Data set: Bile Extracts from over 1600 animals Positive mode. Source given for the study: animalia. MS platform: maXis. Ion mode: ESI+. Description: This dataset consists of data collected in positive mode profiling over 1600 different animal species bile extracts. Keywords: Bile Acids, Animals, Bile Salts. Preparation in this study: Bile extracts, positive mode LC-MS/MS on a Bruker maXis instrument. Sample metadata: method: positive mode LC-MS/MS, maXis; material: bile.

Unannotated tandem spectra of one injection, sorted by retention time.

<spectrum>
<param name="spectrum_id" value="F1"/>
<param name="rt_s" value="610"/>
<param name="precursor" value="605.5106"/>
<masses>167.0550 200.9573 209.0732 603.3967 603.4846 605.5120</masses>
<heights>4 8 6 4 8 100</heights>
</spectrum>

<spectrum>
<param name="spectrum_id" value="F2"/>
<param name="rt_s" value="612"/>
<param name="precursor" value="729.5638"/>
<masses>158.9599 353.2681 354.2690 377.2793 377.2982 399.2821 400.2896 401.3049 591.4937 592.4999 593.4879 685.2822 685.3513 685.4279 686.4283 687.4390 727.5266 729.5555</masses>
<heights>13 38 11 6 8 67 13 10 100 32 14 7 18 70 47 14 10 55</heights>
</spectrum>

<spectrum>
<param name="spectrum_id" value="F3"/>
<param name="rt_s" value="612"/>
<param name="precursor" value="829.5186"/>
<masses>104.1100 158.9504 261.1039 282.2830 591.4891 592.4954 626.5151 670.6487 691.5266 693.4068 693.5333 694.3839 694.4802 694.5309 814.6226 825.5966 826.6490</masses>
<heights>6 9 6 10 8 9 6 6 15 7 100 7 24 67 7 10 8</heights>
</spectrum>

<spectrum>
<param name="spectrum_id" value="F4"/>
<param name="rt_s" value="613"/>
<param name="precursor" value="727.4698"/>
<masses>158.9614 353.2658 371.2574 375.2428 381.2831 399.2455 399.2886 400.2717 591.3915 591.4964 592.4952 593.5044 685.4308 686.4407 687.4381 724.5710 725.5567 725.5995</masses>
<heights>13 25 7 5 5 6 14 7 7 100 37 15 47 31 6 5 5 6</heights>
</spectrum>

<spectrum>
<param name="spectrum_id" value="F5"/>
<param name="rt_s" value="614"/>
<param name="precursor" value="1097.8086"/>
<masses>226.9519 294.9428 310.2825 341.2910 362.9207 1095.7374 1097.8134</masses>
<heights>13 3 5 2 2 3 100</heights>
</spectrum>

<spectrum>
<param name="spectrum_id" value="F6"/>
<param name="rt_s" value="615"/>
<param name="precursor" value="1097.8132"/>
<masses>158.9610 226.9500 294.1878 294.9374 308.9532 362.9236 430.8930 1097.8073</masses>
<heights>7 31 3 10 4 5 4 100</heights>
</spectrum>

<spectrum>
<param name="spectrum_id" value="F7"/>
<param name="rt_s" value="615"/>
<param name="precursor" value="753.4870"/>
<masses>158.9599 235.0216 371.2567 379.2850 399.2240 399.2668 399.2946 400.2680 407.3275 617.5090 618.4608 618.5139 619.3995 619.4545 619.5212 686.6177 687.4779 687.5793</masses>
<heights>4 2 5 4 4 2 5 2 2 100 9 35 2 4 13 3 3 2</heights>
</spectrum>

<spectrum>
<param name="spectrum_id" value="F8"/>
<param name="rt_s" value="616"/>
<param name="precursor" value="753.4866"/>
<masses>158.9698 162.0123 184.0680 315.2126 391.2021 399.2856 617.3363 617.5092 618.3468 618.5221 619.5034 625.5123 686.6177 693.5295</masses>
<heights>6 3 3 3 3 7 5 100 5 48 11 3 3 3</heights>
</spectrum>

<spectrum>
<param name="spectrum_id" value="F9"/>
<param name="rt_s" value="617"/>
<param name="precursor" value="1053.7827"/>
<masses>158.9616 216.9240 226.9551 227.9564 257.0035 309.2749 362.9245 988.6776 1051.3839 1051.7621 1053.7800</masses>
<heights>3 2 11 2 2 2 3 2 2 2 100</heights>
</spectrum>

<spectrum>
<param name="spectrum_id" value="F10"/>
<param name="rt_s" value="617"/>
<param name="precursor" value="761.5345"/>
<masses>307.1827 341.3093 377.2309 591.4867 625.3320 625.5078 626.4606 626.5048 691.5124 691.5393 693.5425 694.4979 694.5473 695.5017 695.5582 696.5358 696.5839 759.5668</masses>
<heights>7 5 5 7 6 35 5 6 5 8 100 17 41 11 19 5 6 7</heights>
</spectrum>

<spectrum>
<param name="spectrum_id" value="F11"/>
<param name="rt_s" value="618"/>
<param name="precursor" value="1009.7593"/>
<masses>158.9622 216.9253 226.9530 294.9344 312.3138 352.8481 625.5065 941.6275 1007.2410 1007.7020 1009.7540</masses>
<heights>8 3 21 2 2 2 2 2 5 4 100</heights>
</spectrum>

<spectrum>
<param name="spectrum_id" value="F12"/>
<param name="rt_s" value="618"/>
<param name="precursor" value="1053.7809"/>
<masses>158.9666 216.8989 216.9250 226.9527 294.9332 362.9189 392.8821 1053.7797</masses>
<heights>8 4 8 45 8 7 4 100</heights>
</spectrum>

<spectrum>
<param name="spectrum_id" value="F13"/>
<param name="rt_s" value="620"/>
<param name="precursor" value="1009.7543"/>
<masses>104.9941 158.9459 158.9668 201.9586 226.9491 227.9587 252.9675 430.9170 877.5104 1007.6149 1007.6776 1009.7574</masses>
<heights>2 2 4 2 23 4 3 3 2 2 2 100</heights>
</spectrum>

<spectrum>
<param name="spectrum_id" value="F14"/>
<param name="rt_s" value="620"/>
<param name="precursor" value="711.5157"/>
<masses>226.9507 336.8858 354.2388 641.5028 643.3629 643.5223 644.4579 644.5339 645.5115 667.5206 708.5475 708.6536 709.6171</masses>
<heights>7 5 5 10 6 100 16 39 11 5 5 6 5</heights>
</spectrum>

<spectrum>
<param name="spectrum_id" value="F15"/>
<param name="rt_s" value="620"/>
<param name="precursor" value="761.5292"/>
<masses>191.0590 226.9504 383.2369 420.8672 591.4999 617.5025 625.5103 626.5043 691.4912 693.3971 693.4524 693.5413 694.4614 694.5342 695.4283 695.5572 696.5712 697.5146</masses>
<heights>9 8 6 6 8 6 15 7 7 6 7 100 16 20 6 36 15 7</heights>
</spectrum>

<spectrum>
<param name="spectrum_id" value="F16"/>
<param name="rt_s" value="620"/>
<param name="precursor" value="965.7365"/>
<masses>158.9637 159.0341 226.9132 226.9521 294.9453 387.1645 963.6721 965.7250</masses>
<heights>11 2 4 32 5 2 5 100</heights>
</spectrum>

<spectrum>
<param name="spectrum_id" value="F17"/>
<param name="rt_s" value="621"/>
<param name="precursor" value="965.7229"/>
<masses>158.9645 226.9558 228.9495 295.9300 309.2555 367.2086 437.1958 693.5529 695.5150 961.7274 963.6518 963.7028 965.7273</masses>
<heights>9 12 2 2 2 2 2 2 2 2 2 2 100</heights>
</spectrum>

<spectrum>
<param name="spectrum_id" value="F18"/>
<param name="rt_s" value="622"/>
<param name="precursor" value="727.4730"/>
<masses>158.9617 313.2650 335.2516 353.2649 399.2817 591.4991 592.2799 592.4867 593.4567 593.4930 594.4777 685.3545 685.4374 686.3094 686.4348 687.4258 725.5789</masses>
<heights>10 7 5 9 9 100 4 43 5 12 4 14 51 4 30 4 5</heights>
</spectrum>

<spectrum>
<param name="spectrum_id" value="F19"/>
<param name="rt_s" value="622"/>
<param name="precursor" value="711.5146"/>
<masses>643.4305 643.5224 644.3953 644.4465 644.5298 645.5523</masses>
<heights>10 100 6 8 39 16</heights>
</spectrum>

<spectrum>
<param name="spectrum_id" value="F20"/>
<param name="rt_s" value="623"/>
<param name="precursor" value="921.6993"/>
<masses>158.9653 175.9588 216.9224 226.9306 226.9521 309.2637 347.2290 854.6383 855.4990 855.6243 855.6781 918.6329 918.6982 919.6834 921.7042</masses>
<heights>12 3 10 5 11 2 3 5 3 3 5 3 3 9 100</heights>
</spectrum>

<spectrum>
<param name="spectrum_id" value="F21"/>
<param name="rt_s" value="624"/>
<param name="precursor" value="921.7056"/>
<masses>158.9627 216.9108 218.9234 226.9527 323.0833 326.8716 358.2043 409.1707 719.5532 854.6553 855.6655 917.5392 917.6992 918.6307 918.7217 919.6180 919.6952 921.7059</masses>
<heights>10 2 2 16 2 4 2 2 2 5 2 2 2 3 2 2 2 100</heights>
</spectrum>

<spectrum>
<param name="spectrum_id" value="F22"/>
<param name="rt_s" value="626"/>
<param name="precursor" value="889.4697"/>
<masses>158.9642 216.9230 218.9165 226.9107 226.9522 227.9524 269.1252 271.1016 294.9313 349.2007 886.6384 887.5976 887.6729</masses>
<heights>43 3 2 11 100 3 2 3 3 2 2 3 4</heights>
</spectrum>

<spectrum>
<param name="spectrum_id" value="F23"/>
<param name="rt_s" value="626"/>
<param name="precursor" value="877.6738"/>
<masses>146.9826 158.9576 176.0407 213.0020 216.9236 218.9250 226.9539 336.9229 365.1324 504.3076 643.5454 693.4904 694.4774 745.5731 877.6766</masses>
<heights>4 7 3 3 13 3 17 3 3 3 6 3 3 4 100</heights>
</spectrum>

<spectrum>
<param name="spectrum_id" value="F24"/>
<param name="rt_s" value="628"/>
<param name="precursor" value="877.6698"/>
<masses>123.0664 158.9184 158.9627 159.0015 159.9601 216.9162 218.9184 226.9452 299.1937 365.1254 617.5065 670.5117 693.4407 745.5583 877.6732</masses>
<heights>2 2 6 2 2 5 3 6 3 2 2 2 2 3 100</heights>
</spectrum>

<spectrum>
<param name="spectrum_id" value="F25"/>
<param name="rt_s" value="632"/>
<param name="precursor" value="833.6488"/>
<masses>158.9621 191.0621 226.9505 227.9522 235.9171 362.9330 629.4036 695.4259 695.4977 695.5659 696.5514 831.6440 833.6428</masses>
<heights>9 3 15 4 3 3 3 3 7 20 4 8 100</heights>
</spectrum>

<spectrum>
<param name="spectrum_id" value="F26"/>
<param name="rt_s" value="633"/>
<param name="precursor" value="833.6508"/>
<masses>158.9537 162.0411 226.9548 226.9890 233.0794 239.1218 264.2701 282.1313 294.9380 362.9385 622.5221 629.4234 694.5280 695.5560 696.5602 697.5507 831.6194 833.6466</masses>
<heights>9 5 34 5 5 5 5 5 7 7 5 6 7 27 19 8 7 100</heights>
</spectrum>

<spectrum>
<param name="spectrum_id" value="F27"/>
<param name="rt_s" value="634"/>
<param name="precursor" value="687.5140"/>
<masses>226.9523 305.2358 317.2063 318.2083 347.1828 433.2751 617.3773 617.4149 617.5122 618.4415 618.5200 619.5235 620.5311 684.5618 685.2839 685.3210 685.4344 685.5475</masses>
<heights>11 6 24 10 6 6 8 6 65 17 19 75 26 9 14 12 100 16</heights>
</spectrum>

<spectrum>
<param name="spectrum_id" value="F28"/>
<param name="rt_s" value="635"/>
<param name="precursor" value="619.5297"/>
<masses>158.9638 249.1494 264.2697 285.9395 352.9496 353.9531 354.9182 393.9709 413.9745 457.9398 476.0035 477.9918 539.8957 539.9629 540.0121 558.0095 617.4948 619.5295</masses>
<heights>43 32 100 36 35 38 34 38 34 32 46 71 38 46 83 83 63 85</heights>
</spectrum>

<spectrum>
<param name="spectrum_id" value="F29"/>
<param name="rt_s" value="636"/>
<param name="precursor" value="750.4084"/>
<masses>226.9338 270.9779 335.0617 617.3933 617.4415 617.5107 679.5523 680.5893 681.5134 683.5781 709.2049 709.3882 710.3816 711.2273 711.3853 712.3755 713.3688 713.4765</masses>
<heights>5 5 3 6 3 13 3 6 6 3 6 100 52 7 50 17 3 5</heights>
</spectrum>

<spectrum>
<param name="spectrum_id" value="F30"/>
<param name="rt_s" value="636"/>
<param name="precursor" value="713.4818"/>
<masses>176.0649 226.9482 285.9309 340.1577 385.1295 413.3011 574.2916 642.5840 643.3859 643.5341 644.4935 645.4078 645.5364 646.4813 646.5396 647.5626 711.3904 711.5408</masses>
<heights>8 15 9 10 9 15 14 16 10 55 11 12 100 11 55 20 17 15</heights>
</spectrum>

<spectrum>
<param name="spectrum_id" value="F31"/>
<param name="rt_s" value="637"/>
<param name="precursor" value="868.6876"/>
<masses>158.9628 198.9569 200.9472 226.9338 226.9495 294.1838 733.5451 735.6072 755.5123 866.5894 868.6896</masses>
<heights>11 4 7 10 12 4 5 5 4 5 100</heights>
</spectrum>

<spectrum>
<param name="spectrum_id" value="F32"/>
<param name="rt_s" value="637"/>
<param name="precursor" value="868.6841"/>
<masses>158.9485 226.9127 226.9514 273.1532 340.3088 362.9255 734.4867 734.5658 866.6511 868.6868</masses>
<heights>6 8 37 5 5 9 5 5 5 100</heights>
</spectrum>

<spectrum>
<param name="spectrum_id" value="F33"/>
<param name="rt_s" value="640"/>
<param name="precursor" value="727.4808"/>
<masses>135.0077 226.9526 294.9367 298.9572 426.3241 587.5624 590.4857 591.4885 658.5428 685.4349 686.4285 687.4431 688.4722 725.4438 725.4915 725.5660 725.6137 727.4830</masses>
<heights>5 13 5 4 4 5 6 13 10 50 25 10 4 13 10 4 5 100</heights>
</spectrum>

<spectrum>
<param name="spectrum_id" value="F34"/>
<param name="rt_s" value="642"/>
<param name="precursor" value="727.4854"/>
<masses>158.9493 216.9199 314.2645 589.5246 591.5049 592.4675 657.4888 657.5468 658.5168 659.5444 662.4512 685.3081 685.4235 685.5422 686.3762 686.4318 725.4487 727.4817</masses>
<heights>2 3 2 3 7 3 5 3 2 2 2 3 23 3 2 11 5 100</heights>
</spectrum>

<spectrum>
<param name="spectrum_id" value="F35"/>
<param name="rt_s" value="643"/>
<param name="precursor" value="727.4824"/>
<masses>158.9224 218.9197 226.9523 317.2126 391.3198 591.4990 657.5250 657.5849 674.3738 676.3732 685.3541 685.4277 686.3273 686.4355 687.3967 687.4465 725.4572 727.4780</masses>
<heights>1 2 3 1 1 2 2 2 1 1 5 18 2 8 2 2 6 100</heights>
</spectrum>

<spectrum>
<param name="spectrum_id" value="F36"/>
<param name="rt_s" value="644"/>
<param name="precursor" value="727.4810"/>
<masses>158.9651 200.9417 226.9448 285.1877 361.2420 365.1344 591.4605 591.5005 592.5625 657.5253 658.4796 658.5405 685.4279 686.4373 687.4504 723.4610 725.4611 727.4772</masses>
<heights>1 1 2 1 1 1 1 1 1 1 1 1 14 5 2 1 6 100</heights>
</spectrum>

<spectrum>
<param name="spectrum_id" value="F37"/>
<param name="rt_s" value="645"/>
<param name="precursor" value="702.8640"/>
<masses>158.9650 226.9517 227.9534 228.9510 294.9324 342.0677 362.9193 430.9020 443.2946 579.3594 631.4866 631.5355 632.5276 633.4572 633.5311 634.5167 635.4611 635.5461</masses>
<heights>17 100 2 3 2 2 6 2 2 3 2 3 5 4 12 3 2 4</heights>
</spectrum>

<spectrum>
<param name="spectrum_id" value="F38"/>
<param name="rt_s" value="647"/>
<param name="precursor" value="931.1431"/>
<masses>148.9272 158.9619 226.9477 314.1732 430.9116 587.5482 727.4789 728.4583 797.5913 863.5978 864.6149 870.5677 911.7021 927.6439 929.5662</masses>
<heights>5 16 100 5 5 5 15 5 5 5 5 5 7 7 7</heights>
</spectrum>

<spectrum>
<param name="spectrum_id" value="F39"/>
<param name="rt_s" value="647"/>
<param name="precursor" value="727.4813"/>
<masses>641.3849 657.5078 657.5450 659.5597 675.3789 685.3600 685.4375 686.4230 687.4359 688.4529 725.4673 725.5887 727.4800</masses>
<heights>1 1 1 1 1 1 5 2 1 1 2 1 100</heights>
</spectrum>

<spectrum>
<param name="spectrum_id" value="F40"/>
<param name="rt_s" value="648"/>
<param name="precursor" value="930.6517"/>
<masses>158.9318 158.9646 216.9169 226.9517 227.9531 228.9486 230.0952 268.9623 294.9345 352.8955 362.9174 512.3486 727.4823 861.6617 868.6907 927.5613 927.6367 928.6509</masses>
<heights>7 19 6 100 7 12 5 6 9 5 7 6 10 5 6 5 7 6</heights>
</spectrum>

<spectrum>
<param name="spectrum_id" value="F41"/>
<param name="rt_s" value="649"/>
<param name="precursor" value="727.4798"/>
<masses>641.3611 659.5550 685.4309 686.4246 725.4141 725.4487 725.5004 727.4795</masses>
<heights>1 1 2 1 1 1 1 100</heights>
</spectrum>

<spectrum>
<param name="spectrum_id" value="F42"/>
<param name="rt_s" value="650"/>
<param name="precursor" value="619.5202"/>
<masses>142.0842 191.1424 292.9035 321.1057 333.9435 393.9798 413.7938 456.9794 475.9711 477.9803 540.0038 558.0242 595.1161 619.5264</masses>
<heights>15 17 18 15 15 24 16 17 22 59 68 53 15 100</heights>
</spectrum>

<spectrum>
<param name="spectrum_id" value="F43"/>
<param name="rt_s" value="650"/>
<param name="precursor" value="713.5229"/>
<masses>158.9615 200.9406 226.9432 245.0727 355.2672 644.5223 645.3037 645.3717 645.5388 646.5392 647.5482 711.5876</masses>
<heights>9 6 6 5 7 5 5 9 100 52 15 9</heights>
</spectrum>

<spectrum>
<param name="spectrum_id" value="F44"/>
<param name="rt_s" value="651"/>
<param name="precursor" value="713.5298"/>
<masses>95.0755 193.1926 566.8914 645.4248 645.5408 646.4245 646.5443 647.5291 710.6002 711.5518 711.5781</masses>
<heights>3 3 3 5 100 4 36 10 4 4 4</heights>
</spectrum>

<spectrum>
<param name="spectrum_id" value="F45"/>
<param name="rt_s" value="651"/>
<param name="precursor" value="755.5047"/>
<masses>158.9663 184.0810 285.2351 365.1409 619.3994 619.5298 620.4358 620.5266 621.5362 685.4553 688.3944 688.5235 688.6237 689.6225 690.5992 690.6450 711.3754 712.3427</masses>
<heights>5 7 5 4 8 100 11 49 7 5 4 9 72 38 4 6 4 5</heights>
</spectrum>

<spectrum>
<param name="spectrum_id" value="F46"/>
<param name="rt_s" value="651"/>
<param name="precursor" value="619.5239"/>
<masses>125.9966 158.9698 183.9594 185.0152 289.9478 331.9553 413.9733 415.9457 455.9956 475.9451 475.9891 477.9853 478.9608 539.9322 539.9972 557.9795 617.4781 619.5323</masses>
<heights>17 16 15 15 17 15 29 27 25 22 22 51 15 20 62 18 16 100</heights>
</spectrum>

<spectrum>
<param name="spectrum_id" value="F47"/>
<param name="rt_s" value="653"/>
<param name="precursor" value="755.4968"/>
<masses>158.9578 226.9568 347.1989 619.4106 619.5272 620.3789 620.5259 621.5175 685.4475 685.5725 688.5167 688.5539 688.6166 689.5140 689.6160 690.5520 690.5994 753.5010</masses>
<heights>7 8 6 11 78 4 39 6 5 6 10 21 100 6 45 4 5 5</heights>
</spectrum>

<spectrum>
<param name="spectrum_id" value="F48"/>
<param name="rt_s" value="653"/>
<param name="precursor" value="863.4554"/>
<masses>158.9664 175.0217 226.9510 593.4173 645.5183 724.5757 727.3662 727.4849 728.4854 729.3166 729.4985 730.5045</masses>
<heights>5 4 5 5 5 4 10 100 48 4 18 5</heights>
</spectrum>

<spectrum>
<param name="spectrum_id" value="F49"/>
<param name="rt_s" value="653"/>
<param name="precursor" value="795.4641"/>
<masses>203.1743 216.9244 226.9446 245.1103 645.5388 659.5207 662.6016 663.6026 723.5867 724.5982 727.3841 727.4815 728.3579 728.4700 729.4890</masses>
<heights>5 5 13 5 7 6 6 5 5 5 13 100 6 34 9</heights>
</spectrum>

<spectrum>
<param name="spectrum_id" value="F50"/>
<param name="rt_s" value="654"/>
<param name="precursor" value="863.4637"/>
<masses>158.9652 172.9344 216.9200 226.9505 290.9565 723.5857 727.3340 727.4788 728.3004 728.4088 728.4930 729.3016 729.4399 729.4883 861.6472</masses>
<heights>6 4 7 16 4 5 8 100 5 7 40 4 5 12 7</heights>
</spectrum>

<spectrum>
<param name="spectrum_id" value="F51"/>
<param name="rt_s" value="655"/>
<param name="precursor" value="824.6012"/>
<masses>115.9622 158.9655 160.9721 226.9547 303.1902 347.1956 402.9397 477.1948 619.4933 619.5331 642.3925 686.6088 688.5347 688.6245 689.5008 689.6155 690.6260 820.6004</masses>
<heights>7 25 6 25 6 7 6 6 7 13 6 7 18 100 8 51 19 6</heights>
</spectrum>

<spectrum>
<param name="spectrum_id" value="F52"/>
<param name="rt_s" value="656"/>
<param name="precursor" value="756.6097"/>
<masses>135.0046 158.9624 216.9168 243.0948 349.2093 365.1384 619.3653 619.4598 619.5250 620.4745 620.5334 686.6348 688.6139 689.5180 689.6294 690.5698 690.6156 754.5844</masses>
<heights>5 8 7 5 7 5 9 8 33 5 13 6 100 5 64 7 16 7</heights>
</spectrum>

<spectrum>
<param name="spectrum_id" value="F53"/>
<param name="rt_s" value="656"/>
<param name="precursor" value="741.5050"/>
<masses>176.9750 200.9560 226.9552 301.1970 336.9244 671.4930 671.5581 672.4714 672.5590 673.5189 673.5980 701.4960 739.4886</masses>
<heights>16 43 31 14 30 29 100 20 66 14 15 24 39</heights>
</spectrum>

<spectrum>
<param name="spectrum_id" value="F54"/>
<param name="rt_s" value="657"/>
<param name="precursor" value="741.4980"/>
<masses>200.9303 200.9533 226.9519 270.9919 371.2065 473.1338 619.5255 671.5545 672.5681 701.5262 739.4922 741.5002</masses>
<heights>6 18 12 5 7 4 4 30 6 4 7 100</heights>
</spectrum>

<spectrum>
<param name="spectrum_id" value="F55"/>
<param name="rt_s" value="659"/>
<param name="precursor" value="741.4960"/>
<masses>158.9658 174.9567 200.9263 200.9453 226.9496 265.9490 287.1306 336.9219 404.9131 605.5400 671.5482 672.5339 672.5657 675.5680 739.4907 741.4980</masses>
<heights>4 2 3 6 2 2 2 5 2 3 13 4 5 2 4 100</heights>
</spectrum>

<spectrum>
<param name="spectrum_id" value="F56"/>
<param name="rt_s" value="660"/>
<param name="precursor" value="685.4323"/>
<masses>315.1942 317.1808 317.2180 619.4299 619.5240 620.4008 620.5300 621.5391 681.6055 683.5775 683.6271 685.4361</masses>
<heights>6 8 9 14 88 6 26 7 5 7 6 100</heights>
</spectrum>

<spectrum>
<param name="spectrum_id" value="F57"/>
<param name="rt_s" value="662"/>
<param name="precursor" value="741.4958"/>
<masses>158.9675 200.9571 321.1834 336.9229 603.5167 604.5040 671.5317 671.5992 672.5598 673.5511 738.6137 739.4483 739.4882 741.4941</masses>
<heights>3 3 2 3 7 3 7 3 4 4 2 3 2 100</heights>
</spectrum>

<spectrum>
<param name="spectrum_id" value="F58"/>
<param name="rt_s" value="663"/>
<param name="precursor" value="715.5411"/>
<masses>311.0070 357.2603 577.4988 645.3851 645.4318 645.5436 646.3922 646.5414 647.3937 647.5529 648.4571 648.5598 649.4755 649.5664 650.3383 713.3461</masses>
<heights>3 4 6 3 4 42 4 13 5 100 3 42 4 9 3 3</heights>
</spectrum>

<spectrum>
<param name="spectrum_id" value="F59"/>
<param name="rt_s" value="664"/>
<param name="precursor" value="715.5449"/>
<masses>226.9532 301.2077 645.5015 645.5505 646.5366 647.4211 647.5574 648.5527 649.5767</masses>
<heights>3 3 4 15 10 6 100 46 12</heights>
</spectrum>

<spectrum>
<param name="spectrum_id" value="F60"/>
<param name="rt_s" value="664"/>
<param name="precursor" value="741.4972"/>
<masses>200.9542 226.9422 313.2306 442.2226 603.5321 604.5068 655.3836 671.4508 671.5610 672.5668 673.4903 673.5651 674.4142 674.5767 688.3973 739.4213 739.4643 741.4975</masses>
<heights>5 1 1 1 2 2 1 2 7 5 2 6 2 2 1 1 5 100</heights>
</spectrum>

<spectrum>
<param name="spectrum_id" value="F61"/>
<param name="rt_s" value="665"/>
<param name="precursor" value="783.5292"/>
<masses>142.9377 158.9652 226.9465 365.1344 645.5421 646.5317 646.5699 647.3491 647.4467 647.5559 648.4584 648.5544 649.5036 649.5677 717.5623 741.4755 742.5089 743.5173</masses>
<heights>3 4 6 3 10 5 4 3 6 100 4 26 3 8 3 8 4 3</heights>
</spectrum>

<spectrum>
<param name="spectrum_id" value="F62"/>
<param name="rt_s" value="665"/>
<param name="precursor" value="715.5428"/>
<masses>226.9475 301.2231 645.4810 645.5417 646.5570 647.5539 648.4240 648.5631 649.5496 649.5781</masses>
<heights>3 2 5 13 7 100 4 56 7 8</heights>
</spectrum>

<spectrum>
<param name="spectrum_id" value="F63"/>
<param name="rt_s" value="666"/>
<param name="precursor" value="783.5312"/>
<masses>158.9646 226.9528 645.5314 646.5103 647.3021 647.4308 647.5510 648.5623 649.5032 649.5668 650.5647 717.5400 741.4138 741.4683 742.4246 742.4708 742.5177 781.6111</masses>
<heights>7 3 16 6 4 11 100 39 5 4 3 3 3 12 4 4 8 4</heights>
</spectrum>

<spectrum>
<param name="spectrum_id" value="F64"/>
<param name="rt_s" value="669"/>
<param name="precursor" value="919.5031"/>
<masses>132.9892 155.1276 158.9653 164.0269 226.9492 227.9565 238.9516 243.9386 294.9398 299.1185 362.9382 850.6543 850.7133 852.6571 917.6796</masses>
<heights>4 4 52 3 100 14 3 4 15 4 5 3 4 4 4</heights>
</spectrum>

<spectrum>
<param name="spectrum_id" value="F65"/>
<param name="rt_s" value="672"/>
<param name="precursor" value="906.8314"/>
<masses>158.9353 158.9617 200.9522 216.9147 226.8872 226.9512 294.9368 362.9255 363.9334 364.9201 430.8447 430.9065 498.8547 498.8983 566.8830 838.6779 839.5475 840.5234</masses>
<heights>4 26 5 8 4 100 16 20 5 7 4 23 5 7 9 5 4 6</heights>
</spectrum>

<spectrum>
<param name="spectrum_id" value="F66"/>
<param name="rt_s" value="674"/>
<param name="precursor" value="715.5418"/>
<masses>158.9612 200.9526 221.2374 226.9286 226.9579 313.2649 336.1910 373.1852 378.9656 429.2778 463.2434 645.5134 646.5430 647.4264 647.5568 648.5588 649.5421 650.5747</masses>
<heights>4 4 3 3 6 3 3 3 3 4 4 8 3 10 100 34 11 3</heights>
</spectrum>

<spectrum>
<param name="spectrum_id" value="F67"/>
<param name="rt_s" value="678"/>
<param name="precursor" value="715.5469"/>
<masses>158.9648 176.0672 212.2073 226.9532 241.0115 243.8871 323.1871 369.3303 472.4012 645.5408 646.5483 647.4562 647.5629 648.3873 648.4552 648.5187 648.5687 649.5627</masses>
<heights>7 6 4 10 5 4 4 8 4 11 7 5 100 5 7 10 30 14</heights>
</spectrum>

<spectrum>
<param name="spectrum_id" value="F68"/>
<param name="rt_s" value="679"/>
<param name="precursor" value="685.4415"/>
<masses>158.9631 226.9554 317.2050 435.3633 619.5272 685.4392</masses>
<heights>7 6 12 5 19 100</heights>
</spectrum>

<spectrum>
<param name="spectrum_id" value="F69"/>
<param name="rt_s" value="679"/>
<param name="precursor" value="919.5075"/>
<masses>107.9694 146.9843 158.9661 216.9249 226.9496 227.9609 294.9439 309.1884 362.9284 373.1981 376.9356 409.2276 444.8782 581.9457 915.7002 916.4918 916.7054 917.6646</masses>
<heights>5 4 43 4 100 4 7 4 6 4 5 4 4 4 4 5 4 16</heights>
</spectrum>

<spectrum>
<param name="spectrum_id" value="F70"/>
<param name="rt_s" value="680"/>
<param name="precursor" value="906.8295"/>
<masses>129.9926 158.9632 200.9500 216.9225 226.9062 226.9514 227.9635 294.9343 297.0007 355.1048 362.8693 362.9278 430.8427 430.9155 498.9014 635.5911 841.5797 841.6339</masses>
<heights>4 12 3 4 6 100 3 10 3 3 4 31 2 28 8 3 3 5</heights>
</spectrum>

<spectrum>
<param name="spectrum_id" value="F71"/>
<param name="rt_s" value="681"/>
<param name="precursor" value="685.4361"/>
<masses>158.9554 158.9743 226.9272 226.9471 619.4468 619.5207 620.5333 683.5449 685.4411</masses>
<heights>7 7 6 13 6 12 7 5 100</heights>
</spectrum>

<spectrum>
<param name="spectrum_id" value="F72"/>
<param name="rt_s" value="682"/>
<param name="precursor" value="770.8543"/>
<masses>158.9644 200.9500 226.9499 227.9574 294.9376 362.9262 430.9101 498.9051 633.5474 702.6448 703.6310</masses>
<heights>18 2 100 6 5 14 8 3 4 12 5</heights>
</spectrum>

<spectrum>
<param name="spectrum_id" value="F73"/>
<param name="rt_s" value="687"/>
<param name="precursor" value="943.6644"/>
<masses>109.1019 158.9611 226.9521 227.9595 247.1697 265.9610 294.9357 336.9240 362.9060 467.0104 668.4824 670.6078 671.4847 671.5916 939.7252 940.7161 941.6409 941.7062</masses>
<heights>6 32 100 7 5 12 10 6 5 5 5 17 6 9 10 11 7 5</heights>
</spectrum>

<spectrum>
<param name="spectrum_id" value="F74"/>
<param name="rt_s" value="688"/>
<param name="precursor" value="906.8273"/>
<masses>158.9663 164.9212 226.8792 226.9507 294.9412 299.0606 357.2065 362.8464 362.9272 363.9182 430.8631 430.9117 498.8782 498.9274 566.9097 841.5963 841.6426 842.6483</masses>
<heights>15 3 4 100 22 3 4 4 33 5 8 38 5 3 4 3 5 3</heights>
</spectrum>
